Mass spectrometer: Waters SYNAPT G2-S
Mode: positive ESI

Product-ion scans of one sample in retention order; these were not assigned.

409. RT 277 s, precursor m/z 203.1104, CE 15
199.9427 (89), 189.8522 (40), 189.2111 (44), 181.0430 (85), 151.0521 (54), 149.9049 (42), 143.1066 (54), 140.1073 (47), 138.9010 (40), 134.0383 (36), 130.8988 (100), 130.8406 (85), 127.0298 (36), 115.9661 (51)

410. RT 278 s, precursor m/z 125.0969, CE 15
108.2770 (100), 103.7596 (61)

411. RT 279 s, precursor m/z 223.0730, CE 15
206.1164 (38), 168.9254 (75), 167.9125 (73), 167.0785 (45), 162.9793 (56), 150.9163 (100), 140.9784 (56), 139.9793 (56), 136.9302 (73), 135.1036 (49), 134.9117 (45), 134.8948 (45), 132.9076 (59), 110.0767 (54)

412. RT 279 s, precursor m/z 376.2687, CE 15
376.2699 (100), 339.8589 (24), 319.1004 (22), 278.8065 (24), 257.0947 (25), 230.9144 (29), 217.8663 (21), 217.0979 (43), 216.7650 (25), 178.0336 (21), 174.0192 (23), 144.1044 (32), 118.0673 (25), 113.9373 (31)

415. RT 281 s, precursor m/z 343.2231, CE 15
343.2274 (100), 343.2208 (79), 339.7186 (14), 293.0918 (14), 285.1559 (18), 248.1527 (12), 243.9227 (14), 216.7907 (13), 182.1180 (16), 147.9654 (13), 140.1080 (28), 125.9585 (15), 109.0984 (16), 103.0380 (15)

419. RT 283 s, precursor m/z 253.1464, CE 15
220.1255 (61), 213.8818 (45), 192.1112 (52), 164.0868 (52), 155.0866 (52), 147.0802 (52), 135.9076 (45), 133.9174 (83), 133.0917 (50), 132.9063 (100), 130.0658 (79), 129.0698 (73), 128.0645 (43), 116.9118 (48)

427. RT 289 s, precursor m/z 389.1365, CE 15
297.0740 (17), 279.3062 (12), 181.0351 (7), 180.0281 (69), 179.0394 (27), 179.0341 (84), 178.0325 (100), 152.0326 (23), 151.0418 (58), 150.0367 (96), 149.0212 (10), 111.0096 (9), 111.0049 (7), 109.0115 (16)

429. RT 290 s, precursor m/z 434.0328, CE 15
434.0310 (22), 365.1647 (23), 355.0816 (49), 355.0761 (25), 354.0771 (100), 272.1155 (20), 242.1610 (19), 239.0565 (33), 218.0263 (29), 185.0226 (19), 178.0287 (53), 150.0382 (24), 123.1149 (19), 109.0107 (25)

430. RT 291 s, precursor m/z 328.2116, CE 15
328.2164 (46), 250.8975 (25), 229.8818 (34), 228.8900 (30), 227.8836 (73), 209.8755 (100), 207.1090 (49), 207.1026 (27), 192.8707 (58), 192.0369 (33), 125.0984 (26), 116.0603 (30), 109.0672 (44), 109.0612 (32)

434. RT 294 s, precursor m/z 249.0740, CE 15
218.8033 (19), 190.9348 (23), 178.9105 (14), 167.9174 (36), 151.9050 (25), 150.9140 (41), 149.9062 (100), 147.0403 (14), 145.1821 (14), 134.9021 (15), 132.9044 (49), 131.0846 (15), 120.0818 (12), 107.0185 (12)

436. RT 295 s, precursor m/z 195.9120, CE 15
176.0668 (54), 160.9850 (100), 149.0428 (54), 141.0691 (36), 122.9741 (37), 115.0558 (31), 108.0907 (54)

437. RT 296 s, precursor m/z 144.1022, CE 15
144.1005 (35), 127.2229 (38), 127.0598 (100)

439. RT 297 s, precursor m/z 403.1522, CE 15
314.0899 (5), 297.0798 (15), 281.8918 (7), 268.1364 (7), 220.1048 (5), 192.0478 (8), 181.0314 (5), 180.0274 (40), 179.0344 (73), 178.0324 (100), 152.0333 (29), 151.0400 (41), 150.0380 (64), 109.0092 (6)

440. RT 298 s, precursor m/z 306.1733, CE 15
268.9100 (8), 266.2056 (8), 245.8985 (8), 227.8845 (22), 210.8823 (7), 209.8737 (100), 207.8766 (10), 176.1151 (8), 166.0854 (8), 165.1273 (11), 148.1241 (8), 147.1140 (8), 121.0298 (7), 105.0695 (7)

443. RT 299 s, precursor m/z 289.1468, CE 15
218.0797 (81), 192.8710 (59), 181.0311 (91), 177.1270 (97), 174.1405 (78), 169.2138 (50), 153.0030 (84), 141.0718 (56), 135.0134 (62), 132.9100 (100), 128.8727 (94), 111.8862 (62), 107.0863 (59), 105.0704 (59)

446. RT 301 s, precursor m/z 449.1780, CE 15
449.1790 (100), 360.4404 (2), 305.8228 (2), 287.1131 (3), 277.1643 (5), 277.1588 (3), 276.1611 (85), 276.1562 (38), 149.0610 (2), 138.0909 (6), 130.0507 (3), 123.0442 (15), 120.0814 (4), 105.0373 (2)

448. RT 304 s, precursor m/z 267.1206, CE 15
267.1193 (100), 255.0662 (13), 229.0519 (13), 209.8766 (18), 198.9319 (21), 184.8889 (13), 181.9569 (13), 177.9654 (25), 167.9156 (18), 151.9139 (18), 132.9069 (48), 130.0524 (17), 109.0494 (17), 106.0157 (14)

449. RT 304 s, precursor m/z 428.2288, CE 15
428.2283 (100), 341.0396 (9), 304.0855 (20), 304.0749 (6), 237.0642 (7), 232.0602 (6), 218.0737 (6), 215.9252 (6), 180.1002 (7), 178.0301 (15), 177.1268 (9), 174.0592 (5), 150.0388 (10), 143.0882 (7)

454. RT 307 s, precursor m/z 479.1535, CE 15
463.1863 (20), 328.0879 (21), 305.0890 (24), 304.1226 (22), 303.1315 (25), 303.1180 (100), 303.0871 (63), 203.0397 (15), 179.0331 (35), 177.0534 (42), 164.0918 (15), 153.0202 (50), 145.0289 (35), 116.0602 (22)

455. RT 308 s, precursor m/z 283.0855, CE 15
223.0629 (56), 217.9474 (50), 217.1029 (63), 215.2455 (52), 201.1312 (58), 184.0399 (42), 167.9207 (46), 165.0721 (40), 144.1046 (56), 141.0719 (100), 139.0775 (42), 133.0734 (46), 129.0781 (38), 108.9987 (46)

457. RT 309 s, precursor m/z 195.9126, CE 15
189.8851 (65), 187.0296 (49), 173.0981 (41), 165.0684 (49), 164.8121 (40), 157.0908 (36), 154.0728 (36), 153.9127 (41), 152.0208 (62), 118.0040 (43), 116.0616 (60), 113.9647 (68), 112.9560 (68), 108.9604 (100)

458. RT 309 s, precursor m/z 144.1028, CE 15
144.1003 (100), 131.1446 (55), 131.0657 (64), 128.0661 (53), 119.9470 (72), 118.1386 (53), 113.9649 (51)

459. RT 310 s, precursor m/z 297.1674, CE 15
225.9351 (37), 222.0937 (39), 194.9082 (42), 185.0089 (59), 169.1181 (45), 166.9332 (100), 158.9284 (56), 156.9769 (54), 155.0209 (46), 149.9073 (65), 148.9289 (58), 147.0155 (44), 141.0712 (68), 128.9478 (32)

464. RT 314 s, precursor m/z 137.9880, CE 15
124.0765 (53), 104.4587 (100), 100.9572 (39)

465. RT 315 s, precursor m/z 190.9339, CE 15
171.1510 (100), 152.0637 (91), 135.0453 (78), 119.0640 (87), 107.0508 (83)

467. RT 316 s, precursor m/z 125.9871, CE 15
108.0565 (100)

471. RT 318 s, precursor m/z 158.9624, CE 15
131.0893 (31), 128.0646 (46), 117.9601 (100), 117.0720 (42)

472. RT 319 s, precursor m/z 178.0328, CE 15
172.8628 (42), 164.0400 (39), 152.0611 (86), 150.0380 (92), 139.9884 (56), 135.0148 (61), 124.0494 (42), 121.0905 (67), 120.0833 (100), 120.0782 (55), 118.9203 (72), 107.0684 (58)

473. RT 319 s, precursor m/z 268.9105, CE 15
212.8667 (51), 190.0828 (54), 189.8641 (100), 185.1350 (51), 175.0719 (49), 166.9316 (89), 160.0768 (70), 155.0000 (51), 150.9131 (46), 147.1172 (46), 138.0033 (54), 133.9048 (65), 132.9026 (75), 112.9568 (54)

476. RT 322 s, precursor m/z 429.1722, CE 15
429.1670 (49), 424.1327 (27), 306.0980 (57), 304.0794 (93), 286.0273 (31), 253.1411 (100), 240.7622 (36), 231.0481 (28), 213.8595 (30), 199.0615 (33), 194.0001 (35), 158.9423 (27), 138.9846 (26), 133.0659 (38)

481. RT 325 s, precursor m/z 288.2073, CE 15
288.2104 (71), 288.2039 (54), 276.9812 (45), 270.3217 (46), 266.1698 (47), 254.2275 (77), 233.1156 (44), 227.1315 (97), 161.2042 (73), 152.9096 (59), 147.8631 (44), 144.1039 (100), 126.0961 (41), 103.0595 (44)

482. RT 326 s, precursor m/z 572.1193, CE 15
572.1221 (50), 555.6058 (2), 398.0884 (6), 397.0915 (27), 396.0880 (100), 337.0704 (10), 336.0674 (56), 296.0789 (3), 286.7437 (2), 181.0518 (2), 180.0488 (9), 136.0227 (5)

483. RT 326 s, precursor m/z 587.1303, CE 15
527.6836 (4), 452.0469 (2), 413.0933 (4), 412.1049 (2), 412.0757 (4), 412.0575 (5), 411.0969 (21), 369.1028 (10), 368.1116 (32), 367.1090 (100), 352.0321 (3), 309.0137 (2), 256.7123 (2), 211.8171 (3)

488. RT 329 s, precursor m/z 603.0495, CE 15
469.0258 (30), 368.0055 (21), 324.9850 (18), 322.9938 (20), 308.9887 (25), 296.9884 (14), 296.0790 (14), 262.9695 (17), 261.9893 (20), 261.9654 (17), 260.9847 (100), 223.9834 (14), 180.0489 (52), 136.0189 (14)

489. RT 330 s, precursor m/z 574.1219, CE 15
574.1260 (69), 554.8528 (12), 502.1187 (10), 398.0954 (14), 398.0823 (61), 397.0982 (25), 397.0872 (100), 396.0888 (33), 396.0818 (19), 347.8337 (8), 338.0666 (39), 337.0704 (52), 336.0637 (15), 180.0490 (31)

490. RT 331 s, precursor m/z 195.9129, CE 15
180.0724 (13), 165.0742 (27), 154.0621 (23), 153.0709 (42), 143.0728 (19), 142.9263 (21), 141.9982 (32), 138.9560 (18), 128.0642 (100), 113.9661 (16), 110.0174 (14), 108.0538 (20)

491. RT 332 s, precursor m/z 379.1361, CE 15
379.1415 (25), 292.1770 (40), 287.8400 (41), 284.0446 (24), 217.1603 (100), 212.0194 (30), 208.0760 (30), 201.0461 (28), 171.8553 (26), 161.0988 (37), 159.0909 (44), 127.0544 (42), 122.1057 (28), 121.0982 (26)

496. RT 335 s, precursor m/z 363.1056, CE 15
357.7653 (57), 317.1085 (48), 243.0655 (59), 228.0251 (62), 226.1575 (81), 226.1000 (71), 192.8671 (54), 188.0134 (89), 188.0079 (87), 187.9693 (48), 162.0683 (92), 147.9834 (100), 141.9755 (48), 116.0608 (43)

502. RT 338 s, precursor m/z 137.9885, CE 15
124.0746 (100)

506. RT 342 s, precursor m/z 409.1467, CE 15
375.1272 (13), 370.1182 (15), 333.7419 (18), 332.0297 (17), 314.0194 (26), 278.1197 (15), 264.8017 (13), 235.1323 (66), 233.1138 (100), 221.8496 (12), 217.1097 (18), 173.8581 (15), 166.0833 (17), 146.1034 (16)

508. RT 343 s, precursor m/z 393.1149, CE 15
329.0313 (35), 320.0284 (22), 271.1224 (20), 261.1124 (21), 255.1284 (23), 241.0538 (60), 239.2714 (100), 239.0060 (20), 232.0660 (31), 219.1319 (26), 149.0176 (23), 133.0941 (24), 131.0898 (31), 126.9934 (26)

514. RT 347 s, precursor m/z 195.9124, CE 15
184.1113 (69), 168.0669 (23), 165.0693 (31), 160.0879 (33), 157.0643 (38), 152.0631 (100), 135.0789 (34), 135.0433 (25), 124.0089 (36), 117.9382 (58), 115.0886 (34), 113.9641 (70), 108.0507 (36)

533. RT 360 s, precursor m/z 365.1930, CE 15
261.0359 (69), 253.0347 (54), 249.0566 (72), 209.0865 (60), 187.0690 (55), 185.1351 (58), 181.1069 (55), 179.0716 (81), 166.0955 (67), 157.1039 (100), 141.0677 (57), 121.0406 (61), 120.0826 (98), 118.0656 (52)

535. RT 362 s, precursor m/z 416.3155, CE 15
416.3160 (100), 414.6552 (1), 360.4096 (1), 344.2953 (3), 342.2852 (2), 335.0023 (1), 330.4043 (1), 328.2640 (1), 324.2149 (1), 322.2178 (1), 320.2748 (1), 314.7123 (1), 207.8571 (1), 136.0182 (1)

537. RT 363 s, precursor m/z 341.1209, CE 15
315.0503 (100), 311.0584 (32), 307.2381 (36), 301.1422 (25), 301.0727 (37), 284.0681 (31), 282.0513 (28), 279.0606 (27), 273.1673 (38), 241.0741 (38), 198.1126 (31), 192.0576 (30), 186.0199 (35), 111.0801 (35)

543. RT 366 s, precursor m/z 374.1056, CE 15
358.2118 (51), 331.1739 (64), 253.1272 (61), 246.2814 (51), 235.1154 (46), 209.9932 (51), 201.1303 (54), 196.1145 (51), 180.0472 (99), 176.0547 (57), 165.0169 (45), 162.0599 (48), 150.0372 (100), 131.0823 (52)

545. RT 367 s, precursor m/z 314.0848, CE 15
302.0721 (57), 255.1394 (51), 235.0684 (66), 230.8944 (45), 207.0913 (55), 195.8707 (57), 194.0792 (64), 182.0861 (49), 182.0717 (59), 168.0904 (51), 145.1055 (53), 133.1033 (100), 129.0718 (59), 123.1173 (43)

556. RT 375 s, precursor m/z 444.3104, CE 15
444.3109 (100), 318.0764 (19), 308.0807 (18), 301.1665 (24), 261.0233 (15), 260.2329 (15), 247.1722 (17), 243.1095 (15), 237.0784 (15), 187.1471 (16), 136.1107 (18), 131.0882 (17), 108.0928 (27), 105.0703 (16)

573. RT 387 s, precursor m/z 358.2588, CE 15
358.2573 (9), 329.0682 (24), 329.0600 (12), 238.1561 (6), 234.1114 (14), 193.0871 (5), 179.1451 (7), 179.0410 (8), 179.0339 (15), 178.0329 (100), 150.0380 (63), 148.0228 (6), 131.0733 (7), 109.0105 (25)

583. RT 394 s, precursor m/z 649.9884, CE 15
649.9886 (62), 588.9587 (9), 587.9530 (42), 560.9067 (9), 517.8828 (7), 516.8763 (31), 389.9794 (10), 389.9707 (14), 374.9510 (8), 372.8224 (31), 264.0735 (16), 263.0705 (100), 235.0761 (9), 187.0761 (7)

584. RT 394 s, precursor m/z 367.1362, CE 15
288.1588 (56), 235.1121 (74), 234.1012 (60), 221.1333 (58), 219.1161 (75), 203.0706 (100), 195.1178 (55), 193.1013 (56), 181.1032 (65), 179.0862 (56), 155.0840 (73), 129.0710 (59), 119.0867 (62), 105.0710 (75)

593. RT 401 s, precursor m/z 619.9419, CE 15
501.2221 (15), 501.2097 (22), 453.1629 (17), 449.0681 (22), 447.3088 (100), 440.2228 (19), 435.2273 (17), 384.0064 (18), 383.0143 (16), 347.0597 (21), 308.1212 (16), 227.0459 (19), 176.1144 (24), 122.0214 (15)

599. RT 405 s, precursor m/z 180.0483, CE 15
167.0876 (11), 167.0727 (6), 165.0959 (6), 153.0707 (9), 152.0641 (11), 152.0585 (6), 143.9891 (100), 142.0734 (6), 140.0025 (6), 136.0222 (19), 135.0809 (6), 125.9733 (7), 123.0618 (10), 101.1190 (9)

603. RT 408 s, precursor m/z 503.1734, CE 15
503.1808 (19), 409.1242 (8), 331.1920 (8), 330.1777 (15), 329.1732 (35), 328.1562 (12), 328.1454 (9), 327.1464 (60), 327.1379 (100), 253.0676 (8), 243.0525 (12), 215.1857 (9), 162.1152 (9), 103.0565 (8)

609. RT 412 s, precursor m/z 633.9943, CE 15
633.9957 (7), 461.3235 (100)

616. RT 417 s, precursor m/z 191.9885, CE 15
190.0753 (35), 189.0693 (35), 178.0793 (33), 176.0181 (35), 165.0758 (43), 164.0608 (44), 154.0764 (61), 153.1005 (68), 151.0044 (65), 150.0514 (37), 138.0666 (44), 135.9842 (28), 127.0452 (46), 107.0525 (100)

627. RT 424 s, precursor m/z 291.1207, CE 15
212.9912 (49), 209.0874 (51), 204.0885 (54), 184.1202 (52), 176.1436 (44), 173.0982 (70), 165.9955 (52), 158.1057 (51), 153.0252 (49), 143.0204 (44), 133.1025 (100), 131.0873 (65), 117.0689 (51), 107.0869 (81)

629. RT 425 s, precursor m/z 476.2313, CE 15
461.2142 (5), 461.2054 (12), 437.2174 (5), 369.2029 (4), 304.1944 (20), 303.1920 (100), 286.1833 (4), 285.1846 (4), 261.1805 (4), 217.0355 (7), 199.0211 (6), 193.0303 (4), 179.0534 (5), 152.9888 (8)

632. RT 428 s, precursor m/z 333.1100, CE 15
333.1101 (100), 261.0214 (13), 233.1890 (11), 183.1133 (11), 175.1090 (10), 173.1327 (11), 166.0203 (15), 153.0715 (13), 152.0649 (11), 140.9844 (12), 134.1017 (12), 121.0647 (17), 119.0881 (12), 105.0700 (14)

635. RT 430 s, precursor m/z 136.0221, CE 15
136.0194 (100)

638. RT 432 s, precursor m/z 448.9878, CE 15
420.7594 (45), 354.8490 (49), 322.0770 (35), 308.0646 (31), 307.0569 (49), 296.7513 (26), 276.0817 (34), 263.0715 (75), 255.1395 (31), 235.0749 (100), 233.0623 (29), 217.0702 (29), 200.8898 (26), 135.0799 (25)

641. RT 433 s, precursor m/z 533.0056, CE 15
474.2144 (15), 457.2366 (31), 454.2534 (23), 431.3156 (25), 400.7767 (17), 386.1955 (20), 369.0868 (19), 360.2180 (59), 359.2220 (100), 234.0676 (15), 216.9646 (16), 189.9886 (18), 111.0798 (17), 105.0703 (20)

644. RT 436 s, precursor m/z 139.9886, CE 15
128.0593 (36), 128.0522 (25), 116.9733 (30), 115.0530 (100), 100.9584 (22)

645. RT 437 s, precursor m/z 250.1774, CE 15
207.1376 (34), 197.1298 (39), 193.1002 (90), 189.8641 (39), 188.0856 (46), 186.0231 (37), 177.0716 (42), 169.1003 (45), 168.9187 (49), 167.9160 (51), 149.9063 (100), 134.9209 (36), 129.0725 (98), 128.0629 (36)

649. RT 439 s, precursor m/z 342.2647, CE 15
342.2607 (52), 335.1790 (53), 317.0003 (46), 301.8865 (51), 261.2076 (47), 240.8041 (53), 228.1109 (50), 227.2831 (47), 226.2227 (75), 226.2173 (48), 216.2700 (54), 171.8541 (44), 144.1022 (100), 119.0889 (50)

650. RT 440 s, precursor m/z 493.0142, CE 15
477.1779 (11), 476.1832 (22), 448.1892 (11), 341.9413 (11), 319.2276 (20), 317.2088 (15), 317.1498 (14), 304.9317 (100), 246.9299 (31), 246.9229 (28), 235.8970 (10), 218.9268 (17), 178.0877 (13), 115.8977 (12)

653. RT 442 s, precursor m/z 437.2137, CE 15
416.2642 (55), 333.2424 (70), 316.1663 (100), 297.1186 (57), 292.1050 (57), 265.1248 (55), 261.1823 (55), 230.1686 (84), 221.1517 (57), 203.1434 (68), 171.0810 (64), 165.0883 (54), 147.1857 (64), 109.1023 (88)

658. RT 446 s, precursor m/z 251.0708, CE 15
239.1807 (36), 221.1288 (42), 210.0400 (39), 195.1170 (42), 190.9337 (100), 169.1002 (45), 167.9186 (34), 166.0743 (45), 165.0735 (73), 151.0737 (34), 145.1005 (32), 132.9047 (32), 128.0619 (55), 119.0874 (39)

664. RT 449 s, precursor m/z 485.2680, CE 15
365.1530 (17), 332.2040 (17), 310.2442 (26), 309.1745 (16), 301.2187 (15), 286.8627 (17), 254.1254 (14), 240.2354 (19), 236.9285 (18), 223.9771 (16), 201.0243 (15), 162.1142 (100), 129.0722 (42), 115.0548 (17)

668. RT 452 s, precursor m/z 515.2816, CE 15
515.2814 (17), 471.1322 (9), 420.9218 (7), 343.2166 (5), 341.2608 (8), 341.2071 (8), 340.2568 (19), 339.2519 (100), 339.1879 (6), 291.1533 (4), 265.1747 (5), 216.8841 (4), 194.0214 (4), 175.1389 (22)

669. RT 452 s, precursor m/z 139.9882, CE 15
100.9556 (100)

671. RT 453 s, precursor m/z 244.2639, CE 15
237.8736 (50), 185.9424 (73), 183.0467 (53), 165.0992 (73), 158.0976 (97), 157.0975 (100), 139.9818 (100), 135.9851 (50), 132.8287 (60), 131.9791 (83), 121.0767 (77), 112.9795 (63)

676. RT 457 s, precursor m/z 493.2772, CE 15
493.2783 (100), 477.2723 (5), 476.2710 (17), 475.2729 (33), 475.2635 (33), 436.2747 (6), 351.1374 (5), 321.2357 (10), 319.2297 (8), 319.2206 (6), 318.1383 (5), 317.2110 (10), 229.1946 (5), 217.0333 (5)

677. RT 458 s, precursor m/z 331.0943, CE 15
319.1680 (28), 290.8645 (33), 272.2752 (45), 270.2813 (100), 233.8328 (31), 232.8288 (25), 220.2473 (22), 210.0888 (24), 200.8384 (22), 197.1358 (22), 188.0854 (23), 151.1140 (38), 138.9796 (24), 117.0706 (23)

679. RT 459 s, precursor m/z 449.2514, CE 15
449.2507 (100), 431.2406 (25), 431.2283 (8), 431.1835 (8), 425.9827 (7), 419.2851 (7), 395.4683 (10), 362.0216 (7), 347.1482 (11), 304.8242 (9), 249.0558 (7), 225.1020 (12), 218.9997 (7), 151.0091 (10)

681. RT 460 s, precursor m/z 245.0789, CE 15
232.8618 (100), 228.1039 (10), 171.0711 (11), 164.0623 (8), 162.1796 (8), 160.0656 (10), 152.1199 (7), 148.0836 (12), 142.0652 (10), 134.0692 (15), 120.0591 (14), 118.0607 (12), 116.9306 (10)

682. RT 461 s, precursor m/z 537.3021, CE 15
537.3024 (100), 519.2889 (32), 507.3603 (9), 494.1225 (7), 480.9872 (50), 479.2945 (21), 464.1072 (10), 433.7187 (9), 362.2377 (11), 361.2341 (15), 335.0842 (9), 328.2636 (9), 313.1068 (7), 164.0143 (7)

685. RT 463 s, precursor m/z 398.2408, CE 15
398.2412 (100)

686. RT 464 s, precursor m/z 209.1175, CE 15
180.0817 (62), 178.0355 (84), 126.9619 (27), 117.9592 (36), 105.0699 (85), 100.9578 (100)

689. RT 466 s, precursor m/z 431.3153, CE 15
363.1950 (55), 346.9555 (58), 324.2839 (61), 296.8468 (79), 259.0612 (88), 247.0365 (67), 241.1557 (97), 226.1329 (88), 221.0573 (88), 216.8391 (100), 148.9683 (48), 140.9605 (48), 121.9004 (100), 120.9948 (48)

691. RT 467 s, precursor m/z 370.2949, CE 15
370.2946 (80), 362.1017 (44), 325.0921 (100), 316.1589 (48), 307.0802 (45), 293.8272 (70), 288.2865 (63), 286.0283 (45), 235.2261 (50), 227.2184 (49), 204.0883 (73), 183.0205 (47), 144.9742 (48), 140.0862 (62)

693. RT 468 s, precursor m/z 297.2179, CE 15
268.2605 (72), 258.1606 (51), 240.1308 (79), 218.8810 (47), 186.9209 (32), 174.8614 (32), 169.8571 (74), 155.8718 (100), 155.0875 (64), 142.0810 (66), 131.0882 (60), 114.1281 (40), 112.1107 (87)

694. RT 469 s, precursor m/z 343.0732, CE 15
327.1939 (54), 305.6763 (70), 284.1219 (100), 240.2267 (49), 227.2141 (65), 219.1229 (70), 194.8319 (54), 175.1602 (65), 161.0971 (41), 147.9709 (57), 145.1032 (76), 136.0142 (54), 133.0797 (78), 131.0849 (59)

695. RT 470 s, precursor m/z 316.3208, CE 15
316.3178 (100), 306.1886 (29), 305.7339 (33), 302.2468 (28), 269.8142 (39), 227.1837 (25), 209.0985 (37), 189.1647 (21), 184.9072 (35), 175.9682 (49), 155.9055 (24), 142.0809 (28), 135.1155 (20), 119.0865 (34)

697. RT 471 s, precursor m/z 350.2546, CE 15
346.2567 (46), 308.2649 (61), 292.8153 (47), 264.9967 (46), 264.9761 (42), 255.7678 (46), 227.1776 (37), 218.2274 (38), 182.8707 (43), 168.1176 (53), 125.0206 (42), 120.1370 (49), 115.0946 (100), 115.0590 (47)

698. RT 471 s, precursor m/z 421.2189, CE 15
394.4709 (39), 393.0421 (51), 384.9860 (69), 361.0219 (39), 355.7870 (100), 321.1649 (38), 277.8929 (36), 271.0470 (57), 259.1176 (41), 244.8087 (51), 236.9340 (36), 217.0293 (54), 186.2204 (31), 178.1138 (31)

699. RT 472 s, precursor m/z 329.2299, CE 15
329.2322 (100), 284.1999 (17), 271.8990 (26), 236.0560 (25), 213.0876 (31), 199.8356 (18), 189.1271 (18), 164.8753 (15), 160.0755 (20), 145.0532 (23), 130.9367 (15), 128.0821 (14), 116.8765 (28), 103.0541 (24)

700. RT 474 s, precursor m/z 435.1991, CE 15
376.1018 (30), 355.3141 (33), 349.0876 (37), 303.1139 (41), 301.8101 (48), 262.8668 (30), 260.1731 (52), 259.1671 (100), 216.9936 (46), 195.9145 (67), 179.0839 (67), 170.1071 (48), 161.1321 (49), 124.0897 (59)

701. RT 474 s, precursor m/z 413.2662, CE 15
330.1117 (24), 314.2493 (27), 311.0914 (24), 310.0903 (25), 288.1953 (22), 275.0992 (64), 234.2443 (52), 230.8821 (45), 198.8292 (20), 191.1764 (45), 178.0326 (81), 133.0677 (82), 119.0867 (100), 105.0718 (37)

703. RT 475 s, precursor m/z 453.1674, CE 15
453.1712 (59), 453.1627 (55), 449.5517 (51), 421.0879 (48), 414.2734 (52), 327.9554 (38), 281.1509 (100), 247.8521 (32), 242.1102 (33), 193.1335 (40), 185.9987 (39), 148.9920 (36), 138.1004 (39), 119.9148 (32)

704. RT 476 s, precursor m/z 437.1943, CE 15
437.1935 (100), 397.1994 (11), 335.1963 (11), 315.7967 (13), 308.3147 (10), 289.8291 (14), 210.8849 (10), 206.0128 (14), 188.9992 (11), 157.9354 (11), 151.0103 (18), 144.0878 (27), 140.9610 (14), 107.9724 (39)
